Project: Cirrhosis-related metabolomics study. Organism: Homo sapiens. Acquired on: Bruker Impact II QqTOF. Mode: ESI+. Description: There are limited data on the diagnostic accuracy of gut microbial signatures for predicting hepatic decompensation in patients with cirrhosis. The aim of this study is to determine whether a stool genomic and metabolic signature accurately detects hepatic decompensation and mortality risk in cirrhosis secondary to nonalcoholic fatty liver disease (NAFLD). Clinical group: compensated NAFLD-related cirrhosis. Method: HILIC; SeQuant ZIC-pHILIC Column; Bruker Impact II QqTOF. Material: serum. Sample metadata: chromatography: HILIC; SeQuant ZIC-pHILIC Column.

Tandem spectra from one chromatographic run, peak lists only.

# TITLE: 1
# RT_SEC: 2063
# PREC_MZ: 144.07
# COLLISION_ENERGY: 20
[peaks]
121.97; 100

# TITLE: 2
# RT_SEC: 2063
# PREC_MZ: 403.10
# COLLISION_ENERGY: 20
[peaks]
403.10; 100

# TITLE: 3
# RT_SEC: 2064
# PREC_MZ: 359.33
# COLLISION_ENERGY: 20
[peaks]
163.08; 100

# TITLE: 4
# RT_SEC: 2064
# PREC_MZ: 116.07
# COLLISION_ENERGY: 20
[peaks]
114.07; 18
72.08; 100
70.07; 30

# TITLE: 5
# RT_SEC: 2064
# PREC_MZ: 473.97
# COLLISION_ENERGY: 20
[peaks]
473.96; 100
464.96; 86

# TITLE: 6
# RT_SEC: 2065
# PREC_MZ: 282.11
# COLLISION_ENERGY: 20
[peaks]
282.11; 88
73.03; 100

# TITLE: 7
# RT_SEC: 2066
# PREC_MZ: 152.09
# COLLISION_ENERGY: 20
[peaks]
95.06; 100

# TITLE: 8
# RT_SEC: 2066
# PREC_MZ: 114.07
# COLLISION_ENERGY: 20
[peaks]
114.07; 71
70.07; 100

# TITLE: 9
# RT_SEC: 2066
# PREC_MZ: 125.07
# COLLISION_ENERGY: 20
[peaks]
125.08; 100
84.05; 54

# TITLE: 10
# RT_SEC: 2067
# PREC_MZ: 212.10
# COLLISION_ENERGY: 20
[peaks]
212.10; 100

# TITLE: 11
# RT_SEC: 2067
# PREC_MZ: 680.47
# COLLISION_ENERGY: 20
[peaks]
665.47; 17
664.47; 49
663.46; 100
608.40; 10
607.40; 16

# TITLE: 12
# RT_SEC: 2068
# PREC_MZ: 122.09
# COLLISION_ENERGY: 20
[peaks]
122.10; 100

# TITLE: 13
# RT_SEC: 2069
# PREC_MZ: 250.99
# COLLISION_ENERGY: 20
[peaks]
250.99; 44
241.99; 84
223.98; 100
196.97; 71

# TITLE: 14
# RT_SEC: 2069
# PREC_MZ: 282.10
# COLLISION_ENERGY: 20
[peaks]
282.11; 100
73.03; 89

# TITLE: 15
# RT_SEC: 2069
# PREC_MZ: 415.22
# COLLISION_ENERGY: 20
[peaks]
119.09; 100

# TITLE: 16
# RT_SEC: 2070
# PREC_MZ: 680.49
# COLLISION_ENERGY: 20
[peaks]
665.47; 13
664.46; 44
663.46; 100
608.41; 10
607.40; 20

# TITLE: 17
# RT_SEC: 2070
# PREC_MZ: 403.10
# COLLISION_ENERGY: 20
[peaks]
403.10; 100

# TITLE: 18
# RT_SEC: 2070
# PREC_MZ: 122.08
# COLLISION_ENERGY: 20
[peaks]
122.10; 100

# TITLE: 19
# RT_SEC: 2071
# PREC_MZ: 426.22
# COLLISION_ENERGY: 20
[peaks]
313.28; 100
114.07; 100

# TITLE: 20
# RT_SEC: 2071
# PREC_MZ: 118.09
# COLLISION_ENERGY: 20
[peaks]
72.08; 100

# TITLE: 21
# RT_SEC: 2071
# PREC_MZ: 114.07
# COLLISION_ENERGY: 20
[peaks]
114.07; 100
70.07; 93

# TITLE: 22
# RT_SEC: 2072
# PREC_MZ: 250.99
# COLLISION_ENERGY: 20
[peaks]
250.99; 44
241.99; 73
223.98; 100
196.97; 66

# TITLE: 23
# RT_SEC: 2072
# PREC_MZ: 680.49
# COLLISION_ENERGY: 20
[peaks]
665.46; 13
664.47; 59
663.46; 100
608.40; 9
607.40; 21

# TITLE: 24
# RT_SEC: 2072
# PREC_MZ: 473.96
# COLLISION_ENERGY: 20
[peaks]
473.97; 100
464.97; 92

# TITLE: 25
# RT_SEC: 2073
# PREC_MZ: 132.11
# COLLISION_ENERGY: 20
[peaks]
89.08; 20
86.10; 100

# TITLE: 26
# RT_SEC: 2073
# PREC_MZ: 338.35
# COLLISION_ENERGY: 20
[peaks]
338.35; 76
90.06; 100

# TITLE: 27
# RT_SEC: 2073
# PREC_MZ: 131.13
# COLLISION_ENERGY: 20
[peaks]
89.08; 22
86.10; 100
84.08; 19
69.07; 19

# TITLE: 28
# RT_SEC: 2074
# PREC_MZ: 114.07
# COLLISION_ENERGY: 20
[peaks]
114.07; 100
70.07; 66

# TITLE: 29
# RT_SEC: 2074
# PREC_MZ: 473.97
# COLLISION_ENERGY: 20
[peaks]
473.96; 100
464.96; 64

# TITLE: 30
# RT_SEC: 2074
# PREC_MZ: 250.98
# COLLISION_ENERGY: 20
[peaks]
250.99; 33
241.99; 85
223.98; 100
196.97; 93

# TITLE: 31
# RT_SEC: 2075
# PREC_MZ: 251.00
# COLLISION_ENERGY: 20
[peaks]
250.99; 53
241.99; 82
223.98; 100
196.97; 49

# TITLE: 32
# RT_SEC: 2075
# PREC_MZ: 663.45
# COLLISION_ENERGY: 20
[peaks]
663.47; 100

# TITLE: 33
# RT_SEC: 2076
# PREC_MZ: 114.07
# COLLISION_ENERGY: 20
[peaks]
114.07; 100
70.07; 84

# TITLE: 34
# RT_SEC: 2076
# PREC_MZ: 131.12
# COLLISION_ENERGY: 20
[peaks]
86.10; 100

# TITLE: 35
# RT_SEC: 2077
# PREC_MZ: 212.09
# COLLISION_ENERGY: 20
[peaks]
212.10; 100

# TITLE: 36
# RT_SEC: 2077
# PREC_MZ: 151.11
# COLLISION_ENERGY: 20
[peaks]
95.06; 100

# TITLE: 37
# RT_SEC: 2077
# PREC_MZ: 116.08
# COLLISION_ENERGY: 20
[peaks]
114.07; 21
72.08; 100
70.07; 34

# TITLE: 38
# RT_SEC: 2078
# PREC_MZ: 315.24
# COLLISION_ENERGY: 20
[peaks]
315.24; 40
149.03; 39
91.06; 100

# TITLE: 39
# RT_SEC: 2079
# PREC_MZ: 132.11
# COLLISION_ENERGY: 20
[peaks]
86.10; 100

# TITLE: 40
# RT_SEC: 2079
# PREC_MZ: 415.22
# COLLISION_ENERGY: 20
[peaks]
119.09; 100

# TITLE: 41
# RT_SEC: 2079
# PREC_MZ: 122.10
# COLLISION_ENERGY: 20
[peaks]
122.10; 100

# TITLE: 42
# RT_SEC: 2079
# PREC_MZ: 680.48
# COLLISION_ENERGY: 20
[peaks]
665.47; 16
664.47; 45
663.46; 100
607.40; 25

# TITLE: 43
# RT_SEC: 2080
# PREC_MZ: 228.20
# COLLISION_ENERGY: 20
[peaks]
95.09; 100

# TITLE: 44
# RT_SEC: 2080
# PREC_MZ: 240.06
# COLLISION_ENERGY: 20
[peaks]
160.10; 100

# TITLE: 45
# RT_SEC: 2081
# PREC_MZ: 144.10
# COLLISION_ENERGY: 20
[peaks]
121.97; 100

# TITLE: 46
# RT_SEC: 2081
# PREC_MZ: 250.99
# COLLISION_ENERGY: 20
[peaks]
250.99; 79
241.99; 100
223.98; 99
196.97; 66

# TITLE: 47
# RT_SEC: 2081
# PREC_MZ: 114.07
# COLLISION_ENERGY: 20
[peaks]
114.07; 100
70.07; 73

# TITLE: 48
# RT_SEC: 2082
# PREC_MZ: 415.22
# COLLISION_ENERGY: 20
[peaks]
119.09; 100

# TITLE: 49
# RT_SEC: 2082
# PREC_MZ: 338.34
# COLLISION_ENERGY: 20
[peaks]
338.35; 100
90.06; 96

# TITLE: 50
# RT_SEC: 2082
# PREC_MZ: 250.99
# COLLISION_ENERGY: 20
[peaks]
250.99; 65
241.99; 97
223.98; 100
196.97; 59

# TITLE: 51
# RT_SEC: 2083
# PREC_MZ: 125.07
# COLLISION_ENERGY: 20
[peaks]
125.08; 100

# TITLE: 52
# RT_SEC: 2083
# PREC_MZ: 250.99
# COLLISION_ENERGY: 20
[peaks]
250.99; 34
241.99; 68
223.98; 100
196.97; 67

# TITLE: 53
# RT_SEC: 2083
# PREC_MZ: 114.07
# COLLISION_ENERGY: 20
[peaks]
114.07; 85
70.07; 100

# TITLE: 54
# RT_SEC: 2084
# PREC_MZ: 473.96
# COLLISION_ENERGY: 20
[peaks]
473.97; 100
464.97; 75

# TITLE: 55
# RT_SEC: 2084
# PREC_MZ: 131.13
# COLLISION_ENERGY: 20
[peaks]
131.12; 21
89.07; 24
86.10; 100

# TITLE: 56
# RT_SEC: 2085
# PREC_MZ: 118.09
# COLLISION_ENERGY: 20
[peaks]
72.08; 100

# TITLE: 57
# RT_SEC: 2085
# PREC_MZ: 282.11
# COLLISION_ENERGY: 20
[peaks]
282.11; 97
73.03; 100

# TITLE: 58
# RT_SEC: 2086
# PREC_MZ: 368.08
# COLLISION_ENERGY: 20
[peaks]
118.09; 100

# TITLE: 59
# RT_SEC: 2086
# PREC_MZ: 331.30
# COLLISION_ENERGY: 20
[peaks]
149.03; 40
91.06; 100

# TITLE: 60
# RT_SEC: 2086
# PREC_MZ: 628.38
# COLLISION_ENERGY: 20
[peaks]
628.38; 100

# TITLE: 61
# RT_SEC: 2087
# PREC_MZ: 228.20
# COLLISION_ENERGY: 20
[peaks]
109.11; 65
95.09; 100
83.09; 57
81.07; 61

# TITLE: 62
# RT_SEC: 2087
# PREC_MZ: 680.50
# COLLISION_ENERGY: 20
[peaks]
665.47; 9
664.47; 45
663.46; 100
608.41; 9
607.40; 17

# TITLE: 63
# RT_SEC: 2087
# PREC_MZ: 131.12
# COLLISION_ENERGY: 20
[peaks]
89.07; 21
86.10; 100
69.07; 17

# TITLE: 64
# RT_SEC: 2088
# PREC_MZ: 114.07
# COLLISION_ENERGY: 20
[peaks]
114.07; 100
70.07; 76

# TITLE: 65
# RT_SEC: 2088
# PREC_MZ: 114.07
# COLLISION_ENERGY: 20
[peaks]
114.07; 91
70.07; 100

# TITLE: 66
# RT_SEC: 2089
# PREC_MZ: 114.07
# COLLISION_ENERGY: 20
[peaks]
114.07; 92
70.07; 100

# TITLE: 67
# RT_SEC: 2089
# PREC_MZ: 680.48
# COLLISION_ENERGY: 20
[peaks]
665.47; 12
664.46; 43
663.46; 100
608.40; 9
607.40; 20

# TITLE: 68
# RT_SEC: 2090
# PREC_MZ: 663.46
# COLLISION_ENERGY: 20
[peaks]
663.46; 100

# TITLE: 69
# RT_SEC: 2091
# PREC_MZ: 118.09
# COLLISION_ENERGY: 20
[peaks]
72.08; 100
70.07; 17

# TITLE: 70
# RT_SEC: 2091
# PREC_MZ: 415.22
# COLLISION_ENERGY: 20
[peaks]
119.09; 100

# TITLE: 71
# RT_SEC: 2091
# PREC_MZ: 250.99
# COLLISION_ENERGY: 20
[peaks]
250.99; 35
241.99; 65
223.98; 100
196.97; 44

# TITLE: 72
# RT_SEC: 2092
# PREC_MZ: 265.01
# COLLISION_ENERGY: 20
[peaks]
251.99; 27
250.99; 100
241.99; 63
223.98; 63
98.99; 17

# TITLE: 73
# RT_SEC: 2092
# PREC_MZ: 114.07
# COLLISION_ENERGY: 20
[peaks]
114.07; 63
70.07; 100

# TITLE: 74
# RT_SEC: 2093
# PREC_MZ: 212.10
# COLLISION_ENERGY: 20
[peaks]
212.10; 100

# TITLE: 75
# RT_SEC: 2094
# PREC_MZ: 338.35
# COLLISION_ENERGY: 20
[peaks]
338.35; 100
90.06; 92

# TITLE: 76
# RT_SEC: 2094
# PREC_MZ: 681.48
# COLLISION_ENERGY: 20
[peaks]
665.47; 12
664.47; 53
663.46; 100
608.40; 8
607.40; 18

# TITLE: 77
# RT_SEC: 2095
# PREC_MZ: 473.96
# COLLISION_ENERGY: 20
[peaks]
473.97; 100
464.96; 60
114.07; 63

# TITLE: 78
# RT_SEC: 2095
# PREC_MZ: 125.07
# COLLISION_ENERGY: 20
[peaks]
125.08; 100
84.05; 66

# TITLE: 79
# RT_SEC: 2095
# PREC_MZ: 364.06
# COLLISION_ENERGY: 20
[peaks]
116.07; 30
114.07; 100

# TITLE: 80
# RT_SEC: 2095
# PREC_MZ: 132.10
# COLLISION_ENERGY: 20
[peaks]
86.10; 100

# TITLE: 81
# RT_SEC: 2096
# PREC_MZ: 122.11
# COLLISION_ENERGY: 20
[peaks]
122.10; 100

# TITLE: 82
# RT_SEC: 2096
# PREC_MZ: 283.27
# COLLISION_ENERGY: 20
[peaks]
73.03; 100

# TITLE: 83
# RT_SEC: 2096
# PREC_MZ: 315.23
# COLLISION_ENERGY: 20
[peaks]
315.24; 68
149.03; 100
91.06; 100

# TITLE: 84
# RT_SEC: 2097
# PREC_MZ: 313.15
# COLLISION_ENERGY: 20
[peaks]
311.21; 40
149.03; 23
91.06; 100

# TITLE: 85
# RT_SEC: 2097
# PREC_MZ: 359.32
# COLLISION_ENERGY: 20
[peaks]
163.08; 100

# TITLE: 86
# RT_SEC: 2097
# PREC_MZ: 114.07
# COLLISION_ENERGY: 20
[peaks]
114.07; 100
70.07; 90

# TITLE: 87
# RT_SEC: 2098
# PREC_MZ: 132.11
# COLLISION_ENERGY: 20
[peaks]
86.10; 100

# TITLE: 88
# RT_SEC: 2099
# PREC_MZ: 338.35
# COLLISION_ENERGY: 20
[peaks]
338.35; 79
90.06; 100

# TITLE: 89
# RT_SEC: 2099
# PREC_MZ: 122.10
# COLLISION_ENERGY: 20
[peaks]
122.10; 100

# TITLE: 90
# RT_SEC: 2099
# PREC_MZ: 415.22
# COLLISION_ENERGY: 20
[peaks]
135.08; 19
119.09; 100

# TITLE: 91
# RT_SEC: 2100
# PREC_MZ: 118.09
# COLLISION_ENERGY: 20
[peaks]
72.08; 100

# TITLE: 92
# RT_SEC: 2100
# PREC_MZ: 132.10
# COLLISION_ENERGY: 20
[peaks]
86.10; 100

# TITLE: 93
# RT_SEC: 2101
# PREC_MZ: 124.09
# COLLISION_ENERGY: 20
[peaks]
122.10; 100
84.05; 61

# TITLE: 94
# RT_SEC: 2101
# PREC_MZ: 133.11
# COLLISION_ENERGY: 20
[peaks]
86.10; 100
